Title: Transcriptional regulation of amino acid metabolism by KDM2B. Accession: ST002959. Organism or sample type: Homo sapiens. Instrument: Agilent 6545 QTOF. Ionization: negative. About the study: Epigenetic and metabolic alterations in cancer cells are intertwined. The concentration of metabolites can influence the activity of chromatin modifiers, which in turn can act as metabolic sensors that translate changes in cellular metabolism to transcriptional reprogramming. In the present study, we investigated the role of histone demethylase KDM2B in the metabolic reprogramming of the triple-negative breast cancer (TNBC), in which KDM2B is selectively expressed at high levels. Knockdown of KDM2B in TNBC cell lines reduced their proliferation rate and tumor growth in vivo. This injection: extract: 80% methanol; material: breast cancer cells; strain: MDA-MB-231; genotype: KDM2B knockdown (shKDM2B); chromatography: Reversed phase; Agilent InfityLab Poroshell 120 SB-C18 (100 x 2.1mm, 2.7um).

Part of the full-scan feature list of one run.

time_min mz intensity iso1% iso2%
1.37 407.0315 8.6e4 - -
1.37 861.8879 7.8e4 - -
1.37 538.3866 7.8e4 - -
1.37 470.9832 7.2e4 - -
1.37 508.4092 7.1e4 - -
1.37 677.0459 6.7e4 - -
1.37 701.9901 6.4e4 - -
1.37 715.9945 6.4e4 - -
1.37 565.3447 5.1e4 - -
1.37 115.0387 5.0e4 - -
1.37 506.3873 4.9e4 - -
1.37 283.0547 4.7e4 - -
1.37 484.9333 4.3e4 - -
1.37 688.5377 4.2e4 - -
1.37 759.9496 4.1e4 - -
1.37 157.8619 4.1e4 - -
1.37 535.3672 4.0e4 - -
1.37 923.8889 3.9e4 - -
1.39 418.1126 1.8e5 - -
1.39 357.1045 1.3e5 - -
1.39 696.0454 1.3e5 - -
1.39 656.0760 1.2e5 - -
1.39 230.8993 9.8e4 - -
1.39 707.9968 8.3e4 - -
1.39 409.0762 8.2e4 - -
1.39 638.0654 5.1e4 - -
1.39 714.9953 5.1e4 - -
1.39 655.0687 4.5e4 - -
1.39 172.8292 4.3e4 - -
1.39 467.0337 4.0e4 - -
1.39 306.9192 3.8e4 - -
1.40 539.1397 1.4e5 28 37
1.40 162.9770 1.4e5 - -
1.40 201.0531 6.5e4 - -
1.40 654.0964 5.1e4 - -
1.40 742.2185 5.0e4 - -
1.40 428.1414 3.9e4 - -
1.40 622.0688 3.6e4 - -
1.41 189.0203 3.0e5 - -
1.41 247.0934 2.5e5 - -
1.41 580.1666 2.5e5 20 36
1.41 567.0104 1.6e5 61 -
1.41 158.0132 1.6e5 - -
1.41 162.0397 1.5e5 - -
1.41 621.8810 1.3e5 - -
1.41 596.9898 1.2e5 - -
1.41 549.1675 6.2e4 - -
1.41 633.9097 5.7e4 - -
1.42 897.0169 3.5e5 - -
1.42 515.9929 3.3e5 - -
1.42 478.4865 2.8e5 - -
1.42 627.9228 2.7e5 9 -
1.42 517.9704 2.7e5 - -
1.42 380.0038 2.4e5 - -
1.42 233.0777 2.3e5 - -
1.42 299.0373 2.3e5 - -
1.42 403.9993 2.1e5 - -
1.42 466.4715 2.1e5 - -
1.42 227.0259 1.9e5 - -
1.42 243.0273 1.8e5 - -
1.42 529.9459 1.8e5 - -
1.42 526.9737 1.8e5 - -
1.42 488.9751 1.7e5 - -
1.42 456.0762 1.6e5 35 -
1.42 918.9997 1.6e5 - -
1.42 568.5121 1.5e5 - -
1.42 573.9512 1.5e5 - -
1.42 386.0167 1.4e5 - -
1.42 336.0510 1.3e5 - -
1.42 623.8785 1.2e5 - -
1.42 701.1932 1.1e5 - -
1.42 326.0654 1.1e5 - -
1.42 290.0886 1.1e5 - -
1.42 132.0291 1.1e5 - -
1.42 391.9192 1.1e5 - -
1.42 486.9815 1.1e5 - -
1.42 420.0235 1.0e5 - -
1.42 513.9974 9.3e4 - -
1.42 211.0007 8.5e4 - -
1.42 649.9057 8.3e4 - -
1.42 219.0315 8.1e4 - -
1.42 616.0231 7.1e4 - -
1.42 590.1944 7.0e4 - -
1.42 574.9068 6.7e4 - -
1.42 487.9871 6.7e4 - -
1.42 556.4979 6.4e4 - -
1.42 495.9857 6.3e4 - -
1.42 476.0235 6.0e4 - -
1.42 552.9264 6.0e4 - -
1.42 318.0943 5.5e4 - -
1.42 976.9818 5.5e4 - -
1.42 529.4586 5.3e4 - -
1.42 617.0010 5.2e4 - -
1.42 542.8943 4.9e4 - -
1.42 151.0601 4.4e4 - -
1.42 465.9813 3.9e4 - -
1.43 119.0336 2.9e5 - -
1.43 625.9470 2.2e5 - -
1.43 954.9987 1.5e5 - -
1.43 869.0486 1.4e5 - -
1.43 956.9776 1.4e5 - -
1.43 643.9384 9.9e4 - -
1.43 891.0293 9.1e4 - -
1.43 933.0175 8.3e4 - -
1.43 297.0703 8.1e4 - -
1.43 276.0921 7.9e4 - -
1.43 601.0097 6.9e4 - -
1.43 518.4710 6.8e4 - -
1.43 498.9797 5.9e4 - -
1.43 492.9643 4.9e4 - -
1.43 265.0372 4.6e4 - -
1.43 913.0102 4.3e4 - -
1.44 207.0503 3.0e5 - -
1.44 463.9995 2.6e5 - -
1.44 102.0182 2.4e5 - -
1.44 203.1029 1.9e5 - -
1.44 561.9769 1.5e5 - -
1.44 663.9690 1.2e5 - -
1.44 196.0279 1.1e5 - -
1.44 267.0358 1.0e5 - -
1.44 750.0573 1.0e5 - -
1.44 539.9952 8.0e4 - -
1.44 510.0055 6.9e4 - -
1.44 514.9603 5.5e4 - -
1.44 852.0076 3.8e4 - -
1.44 695.9116 3.8e4 - -
1.46 201.0010 3.7e5 - -
1.46 499.9756 3.6e5 - -
1.46 217.0155 3.4e5 - -
1.46 457.0503 2.8e5 - -
1.46 250.9284 2.4e5 - -
1.46 521.9587 1.5e5 - -
1.46 274.0252 1.5e5 - -
1.46 346.9768 1.5e5 - -
1.46 310.9317 1.5e5 - -
1.46 661.9934 1.2e5 - -
1.46 216.0190 9.9e4 - -
1.46 280.9428 9.8e4 - -
1.46 591.9476 9.2e4 - -
1.46 308.8876 8.9e4 - -
1.46 683.9744 8.2e4 - -
1.46 764.0513 6.7e4 - -
1.46 525.9668 6.3e4 - -
1.46 762.0773 6.3e4 - -
1.46 681.8391 5.0e4 - -
1.46 536.9571 4.2e4 - -
1.46 617.9400 4.1e4 - -
1.46 350.9504 3.7e4 - -
1.47 421.0069 1.8e5 - -
1.47 144.0289 1.7e5 - -
1.47 613.9299 1.6e5 - -
1.47 235.0264 1.4e5 - -
1.47 346.0209 1.4e5 - -
1.47 438.9466 1.1e5 - -
1.47 501.9740 1.1e5 - -
1.47 126.0183 8.8e4 - -
1.47 579.9163 7.3e4 - -
1.47 543.9427 6.8e4 - -
1.47 368.8906 6.7e4 - -
1.47 372.9323 5.0e4 - -
1.47 139.0503 4.9e4 - -
1.48 647.9293 1.6e5 - -
1.48 391.0157 1.6e5 - -
1.48 302.0494 1.2e5 - -
1.48 581.9167 9.5e4 - -
1.48 440.9421 6.5e4 - -
1.48 278.0552 5.0e4 - -
1.48 389.9179 4.8e4 - -
1.48 538.9625 4.5e4 - -
1.48 318.8768 4.4e4 - -
1.48 567.0524 4.2e4 - -
1.48 496.9051 3.9e4 - -
1.48 639.8734 3.9e4 - -
1.48 727.8700 3.8e4 - -
1.48 387.8735 3.7e4 - -
1.48 803.9295 3.6e4 - -
1.49 585.9287 3.1e5 - -
1.49 269.9588 2.6e5 - -
1.49 249.9736 2.1e5 - -
1.49 549.9533 1.7e5 15 -
1.49 261.9633 1.6e5 - -
1.49 266.0049 1.5e5 - -
1.49 214.0325 1.4e5 - -
1.49 287.9946 1.3e5 - -
1.49 309.9770 1.2e5 - -
1.49 263.9603 1.1e5 - -
1.49 587.9270 1.1e5 - -
1.49 258.0052 1.0e5 - -
1.49 244.0221 1.0e5 - -
1.49 271.9557 9.9e4 - -
1.49 665.8715 8.5e4 - -
1.49 182.0215 8.5e4 - -
1.49 595.9587 8.4e4 - -
1.49 169.9980 6.9e4 - -
1.49 669.9115 6.4e4 - -
1.49 504.9433 6.2e4 - -
1.49 305.9354 6.2e4 - -
1.49 331.9590 5.7e4 - -
1.49 162.9770 5.7e4 - -
1.49 279.9870 4.5e4 - -
1.49 385.8762 4.1e4 - -
1.49 531.9865 3.8e4 - -
1.50 266.8041 3.0e5 - -
1.50 206.0010 2.3e5 - -
1.50 330.8016 1.9e5 - -
1.50 198.9172 1.8e5 - -
1.50 274.8876 1.6e5 - -
1.50 328.8042 1.5e5 - -
1.50 276.8322 1.3e5 - -
1.50 327.9173 9.9e4 - -
1.50 388.7596 9.7e4 - -
1.50 211.9992 8.8e4 - -
1.50 336.7883 6.5e4 - -
1.50 667.8683 6.1e4 - -
1.50 329.9147 6.1e4 - -
1.50 258.8733 5.0e4 - -
1.50 319.9221 5.0e4 - -
1.50 321.9194 4.9e4 - -
1.50 230.0472 4.9e4 - -
1.50 290.9033 4.8e4 - -
1.50 346.8174 4.3e4 - -
1.50 307.9322 4.3e4 - -
1.50 209.8333 4.2e4 - -
1.50 410.7425 3.9e4 - -
1.50 160.0240 3.8e4 - -
1.50 390.1151 3.8e4 - -
1.51 210.8417 3.5e5 - -
1.51 272.8426 3.0e5 - -
1.51 208.8444 2.7e5 - -
1.51 216.9276 2.5e5 - -
1.51 607.9114 2.0e5 14 41
1.51 228.9023 2.0e5 - -
1.51 528.9744 1.9e5 - -
1.51 278.8297 1.6e5 - -
1.51 220.8707 1.5e5 - -
1.51 288.8588 1.4e5 - -
1.51 326.7599 1.4e5 - -
1.51 230.8993 1.3e5 - -
1.51 286.8614 1.3e5 - -
1.51 306.9190 1.3e5 - -
1.51 298.8877 9.6e4 - -
1.51 280.8265 8.1e4 - -
1.51 503.9592 7.2e4 - -
1.51 390.7572 7.2e4 - -
1.51 324.7623 7.0e4 - -
1.51 284.7748 6.9e4 - -
1.51 364.8778 6.2e4 - -
1.51 246.9922 6.1e4 - -
1.51 374.9069 5.3e4 - -
1.51 384.7179 5.3e4 - -
1.51 354.8491 4.9e4 - -
1.51 290.0885 4.8e4 - -
1.51 392.8021 4.6e4 - -
1.51 366.8743 4.3e4 - -
1.51 314.8352 3.9e4 - -
1.51 338.7856 3.9e4 - -
1.51 723.8303 3.8e4 - -
1.51 244.1297 3.7e4 - -
1.53 270.8456 2.9e5 - -
1.53 134.9420 2.7e5 - -
1.53 296.8896 1.1e5 - -
1.53 240.9283 9.1e4 - -
1.53 289.0579 8.8e4 - -
1.53 119.9456 8.8e4 - -
1.53 316.9475 7.4e4 - -
1.53 334.8431 6.7e4 - -
1.53 356.8464 4.5e4 - -
1.53 242.0779 4.5e4 - -
1.53 506.1559 4.5e4 - -
1.53 138.9135 4.1e4 - -
1.53 137.0232 3.9e4 - -
1.53 262.9877 3.7e4 - -
1.54 164.8349 2.1e5 - -
1.54 235.0392 1.6e5 - -
1.54 199.0370 1.1e5 - -
1.54 244.8976 7.3e4 - -
1.54 184.0583 5.9e4 - -
1.54 100.0073 5.6e4 - -
1.54 174.0291 5.2e4 - -
1.54 340.8720 4.2e4 - -
1.54 118.9293 3.9e4 - -
1.55 238.9311 2.2e5 - -
1.55 204.9693 2.2e5 - -
1.55 264.9731 1.9e5 - -
1.55 194.0579 1.4e5 - -
1.55 282.9137 1.3e5 - -
1.55 320.0920 1.1e5 - -
1.55 234.8940 1.1e5 - -
1.55 228.0637 1.1e5 - -
1.55 284.9100 8.4e4 - -
1.55 370.0542 5.2e4 - -
1.55 281.0544 5.1e4 - -
1.55 586.0599 4.9e4 - -
1.55 292.9424 4.6e4 - -
1.55 675.9791 4.3e4 - -
1.55 308.9160 4.2e4 - -
1.55 266.9054 4.1e4 - -
1.55 268.9425 3.7e4 - -
1.56 243.0619 2.1e5 - -
1.56 213.0012 9.5e4 - -
1.56 129.0545 7.2e4 - -
1.56 594.8780 6.0e4 - -
1.56 646.0354 5.6e4 - -
1.56 577.8907 5.4e4 - -
1.56 497.1033 5.3e4 - -
1.56 344.9137 4.2e4 - -
1.56 254.9261 4.0e4 - -
1.56 668.0159 3.8e4 - -
1.57 463.9709 2.7e5 13 -
1.57 466.0168 2.4e5 13 -
1.57 472.0015 2.1e5 - -
1.57 382.0321 2.0e5 - -
1.57 693.1194 1.9e5 - -
1.57 519.9314 1.5e5 15 77
1.57 523.9735 1.3e5 - -
1.57 232.9440 1.2e5 - -
1.57 715.1010 1.2e5 - -
1.57 492.0771 9.1e4 - -
1.57 299.0373 8.8e4 - -
1.57 514.0587 8.0e4 - -
1.57 610.0568 7.1e4 - -
1.57 473.9988 6.9e4 - -
1.57 579.8884 6.7e4 - -
1.57 581.9340 5.9e4 - -
1.57 875.0336 4.7e4 - -
1.57 531.9582 4.5e4 - -
1.57 897.0145 4.3e4 - -
1.57 536.0425 4.1e4 - -
1.57 497.9505 3.7e4 - -
1.59 394.0454 9.8e4 - -
1.59 525.9712 5.0e4 - -
1.60 180.9720 3.1e5 - -
1.60 170.9433 2.6e5 - -
1.60 173.0057 1.5e5 - -
1.60 336.0874 1.5e5 - -
1.60 176.0361 1.4e5 - -
1.60 205.8391 1.1e5 - -
1.60 207.8360 9.9e4 - -
1.60 245.0304 9.8e4 - -
1.60 604.9055 8.7e4 40 -
1.60 384.0305 7.6e4 - -
1.60 231.9311 5.8e4 - -
1.60 193.8146 5.6e4 - -
1.60 434.0644 4.8e4 - -
1.60 170.0228 4.4e4 - -
1.60 221.9021 4.2e4 - -
1.60 416.0279 3.9e4 - -
1.61 142.9950 3.5e5 - -
1.61 248.0401 1.7e5 - -
1.61 137.0343 1.6e5 - -
1.61 410.0276 1.4e5 - -
1.61 166.0498 9.5e4 - -
1.61 219.0092 6.1e4 - -
1.61 548.0958 5.7e4 - -
1.61 215.8678 4.0e4 - -
1.61 210.9828 3.9e4 - -
1.62 675.1216 1.9e5 - -
1.62 680.1115 9.9e4 - -
1.62 244.0936 6.5e4 - -
1.63 206.0662 3.5e5 - -
1.63 733.1192 3.2e5 27 -
1.63 360.0481 3.0e5 - -
1.63 835.0576 1.9e5 - -
1.63 111.0186 1.2e5 - -
1.63 691.1164 1.2e5 - -
1.63 986.1893 1.1e5 - -
1.63 374.0634 5.5e4 - -
1.63 193.0344 3.7e4 - -
1.64 667.1328 2.9e5 32 109
1.64 964.2094 2.7e5 - -
1.64 813.0718 2.6e5 27 -
1.64 931.2361 2.2e5 81 -
1.64 305.0877 2.0e5 - -
1.64 749.1010 1.2e5 - -
1.64 710.0795 1.2e5 - -
1.64 651.1162 1.2e5 - -
1.64 1095.7684 1.1e5 84 -
1.64 666.0723 6.7e4 - -
1.64 212.9785 5.6e4 - -
1.66 643.1711 3.4e5 46 -
1.66 336.0507 3.3e5 - -
1.66 920.7457 3.2e5 - -
1.66 260.0705 2.8e5 - -
1.66 1084.7766 2.6e5 80 -
1.66 629.1558 2.4e5 33 -
1.66 320.0547 2.4e5 - -
1.66 370.0554 2.2e5 - -
1.66 611.1441 1.4e5 - -
1.66 538.1465 1.2e5 - -
1.66 661.1461 1.2e5 - -
1.66 952.2309 1.2e5 50 -
1.66 866.6600 1.0e5 56 -
1.66 321.0627 9.9e4 - -
1.66 677.1400 9.7e4 - -
1.66 274.1048 9.6e4 - -
1.66 228.0985 7.9e4 - -
1.66 210.0876 6.6e4 - -
1.66 369.0715 6.2e4 - -
1.66 1096.2681 6.1e4 150 -
1.66 436.0430 5.8e4 - -
